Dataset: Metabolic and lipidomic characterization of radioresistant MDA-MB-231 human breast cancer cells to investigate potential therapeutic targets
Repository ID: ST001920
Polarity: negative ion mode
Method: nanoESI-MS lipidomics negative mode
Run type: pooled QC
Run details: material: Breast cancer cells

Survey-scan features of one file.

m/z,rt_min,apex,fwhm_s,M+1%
642.4,0.76,2.7e3,3,-
811.4,0.76,2.2e3,18,-
635.2,0.76,2.1e3,3,-
600.4,0.76,2.1e3,1,-
1074.8,0.76,1.7e3,1,-
511.1,0.76,4.4e3,4,-
551.1,0.76,3.8e3,8,-
640.1,0.76,3.5e3,9,-
1040.5,0.76,3.0e3,6,-
811.2,0.76,2.3e3,3,-
654.3,0.76,2.3e3,3,-
1069.9,0.76,2.0e3,4,-
911.6,0.76,1.9e3,4,-
642.9,0.76,1.9e3,2,-
836.8,0.77,2.9e3,1,-
1060.7,0.77,2.5e3,5,-
623.6,0.77,2.4e3,10,-
766.7,0.77,2.3e3,2,67
623.1,0.77,2.3e3,3,-
625.1,0.77,2.3e3,11,-
1060.4,0.77,2.2e3,7,-
508.1,0.77,2.2e3,5,-
1087.7,0.77,2.1e3,5,-
693.6,0.77,1.9e3,5,-
913.6,0.77,1.9e3,3,-
605.0,0.77,1.8e3,3,-
557.1,0.77,4.1e3,5,-
550.3,0.77,3.8e3,3,-
599.1,0.77,2.5e3,3,-
648.1,0.77,2.2e3,9,-
742.6,0.77,2.0e3,4,-
1059.3,0.77,1.8e3,2,-
621.4,0.77,1.6e3,2,-
790.4,0.77,4.7e3,3,-
590.1,0.77,4.1e3,8,-
1067.5,0.77,2.9e3,5,-
1112.0,0.77,2.0e3,1,-
751.5,0.77,1.8e3,5,-
844.5,0.77,2.9e3,9,70
591.4,0.77,2.8e3,7,-
1042.4,0.77,2.5e3,12,-
747.1,0.77,2.0e3,1,-
601.6,0.77,1.8e3,3,-
814.6,0.77,1.6e3,4,-
844.7,0.77,3.8e3,2,52
597.1,0.77,3.8e3,2,-
577.6,0.77,3.6e3,5,-
599.9,0.77,3.1e3,7,-
642.0,0.77,2.5e3,10,-
637.3,0.77,2.0e3,8,-
831.1,0.77,1.8e3,1,-
626.7,0.77,1.7e3,1,-
813.4,0.77,1.7e3,1,-
555.2,0.77,1.6e3,4,-
1086.0,0.77,1.6e3,2,-
592.0,0.78,4.1e3,8,-
758.7,0.78,3.6e3,4,-
626.2,0.78,2.6e3,3,-
745.6,0.78,2.2e3,6,-
1012.5,0.78,2.2e3,11,-
484.3,0.78,2.2e3,2,-
507.0,0.78,2.1e3,10,-
625.3,0.78,2.1e3,1,-
1058.1,0.78,1.9e3,3,-
654.8,0.78,1.9e3,2,-
627.3,0.78,1.8e3,2,-
802.3,0.78,1.7e3,1,-
511.1,0.78,4.7e3,3,-
613.2,0.78,4.4e3,8,-
593.5,0.78,4.1e3,1,-
784.6,0.78,3.8e3,3,-
831.5,0.78,3.4e3,4,-
864.6,0.78,3.2e3,7,-
611.7,0.78,2.9e3,1,-
1063.2,0.78,2.5e3,4,-
634.5,0.78,2.4e3,16,-
581.5,0.78,2.0e3,1,-
1070.4,0.78,1.9e3,6,-
1088.3,0.78,1.8e3,2,-
1085.8,0.78,1.8e3,1,-
700.5,0.78,1.7e3,1,-
783.8,0.78,3.4e3,10,-
805.7,0.78,3.4e3,3,-
819.5,0.78,3.3e3,4,71
862.6,0.78,2.4e3,4,-
1043.0,0.78,1.8e3,3,-
556.1,0.78,1.7e3,1,-
1010.4,0.78,1.7e3,4,-
650.2,0.78,1.7e3,1,-
772.5,0.78,1.6e3,1,-
860.6,0.78,1.6e3,2,-
556.5,0.78,3.3e3,2,-
792.4,0.78,2.6e3,4,72
1029.5,0.78,2.0e3,7,-
638.8,0.78,1.9e3,1,-
846.4,0.78,1.8e3,4,-
1035.2,0.78,1.8e3,2,-
605.2,0.78,1.8e3,5,-
1042.7,0.78,1.7e3,2,-
805.5,0.79,3.2e3,9,-
831.9,0.79,2.9e3,5,-
1064.0,0.79,2.8e3,4,-
766.5,0.79,2.6e3,7,-
721.6,0.79,2.5e3,8,-
533.8,0.79,2.5e3,3,-
590.5,0.79,3.9e3,4,-
576.0,0.79,3.6e3,7,-
1040.4,0.79,3.1e3,6,-
865.5,0.79,2.9e3,8,-
750.5,0.79,2.9e3,8,-
859.6,0.79,2.3e3,2,-
746.6,0.79,2.3e3,4,-
1038.9,0.79,2.1e3,1,-
659.0,0.79,1.9e3,7,-
1034.6,0.79,1.8e3,5,-
616.9,0.79,3.7e3,12,-
594.8,0.79,3.3e3,1,-
883.5,0.79,2.9e3,5,-
512.2,0.79,2.9e3,9,-
631.0,0.79,2.8e3,5,-
628.2,0.79,2.1e3,3,-
649.1,0.79,1.6e3,2,-
612.8,0.79,4.7e3,3,-
817.4,0.79,2.5e3,7,-
619.1,0.79,2.2e3,4,-
1095.5,0.79,1.9e3,3,-
570.2,0.79,1.9e3,2,-
1085.5,0.79,1.9e3,3,109
1058.7,0.79,1.9e3,6,-
720.6,0.79,1.7e3,3,-
840.1,0.79,1.7e3,1,-
1089.0,0.79,1.7e3,1,-
867.5,0.79,1.6e3,1,-
774.5,0.79,2.9e3,5,-
549.6,0.79,2.9e3,2,-
722.6,0.79,2.8e3,6,-
666.2,0.79,2.6e3,15,-
634.8,0.79,1.9e3,8,-
1014.8,0.79,1.8e3,2,-
866.4,0.79,1.7e3,10,-
809.9,0.80,3.4e3,3,-
617.4,0.80,2.9e3,3,-
804.6,0.80,2.7e3,11,-
641.0,0.80,2.1e3,10,-
842.4,0.80,1.9e3,3,-
481.1,0.80,1.7e3,1,-
624.1,0.80,2.3e3,9,-
1059.4,0.80,2.1e3,5,-
1089.4,0.80,1.9e3,6,103
838.4,0.80,1.8e3,7,-
1039.1,0.80,1.7e3,1,-
597.5,0.80,3.0e3,2,-
613.8,0.80,2.8e3,1,-
792.4,0.80,2.8e3,8,-
1062.1,0.80,2.7e3,2,-
1044.5,0.80,1.9e3,2,-
1013.6,0.80,1.8e3,1,-
1078.9,0.80,1.8e3,1,-
553.3,0.80,1.8e3,2,-
1030.3,0.80,1.7e3,1,-
1054.5,0.80,1.7e3,4,-
654.2,0.80,1.7e3,2,-
1094.4,0.80,1.6e3,1,98
834.5,0.80,3.7e3,4,-
593.4,0.80,3.0e3,2,-
597.3,0.80,2.9e3,6,-
556.4,0.80,2.7e3,2,-
1036.3,0.80,2.4e3,10,-
904.5,0.80,2.1e3,2,-
625.6,0.80,2.0e3,3,-
1055.6,0.80,2.0e3,3,-
1084.8,0.80,1.7e3,3,-
1085.1,0.80,1.6e3,2,-
580.1,0.80,4.0e3,13,-
632.9,0.80,3.3e3,4,63
1066.1,0.80,2.4e3,3,-
836.1,0.80,2.1e3,3,-
621.2,0.80,1.8e3,2,-
802.4,0.80,1.8e3,2,-
674.5,0.80,1.7e3,1,-
540.1,0.81,3.1e3,6,41
557.9,0.81,2.7e3,3,-
865.5,0.81,2.2e3,8,-
556.1,0.81,2.1e3,3,-
1069.6,0.81,2.1e3,6,-
1061.7,0.81,1.9e3,7,-
884.6,0.81,1.9e3,6,-
909.5,0.81,1.9e3,1,-
1043.2,0.81,1.8e3,3,-
524.2,0.81,1.7e3,3,-
763.4,0.81,1.7e3,1,-
550.1,0.81,4.3e3,4,-
630.8,0.81,4.0e3,2,-
718.3,0.81,3.6e3,1,-
615.5,0.81,3.6e3,3,-
626.3,0.81,2.5e3,3,-
1011.7,0.81,1.8e3,3,-
602.1,0.81,1.8e3,6,-
1036.6,0.81,1.7e3,6,-
764.2,0.81,1.7e3,2,-
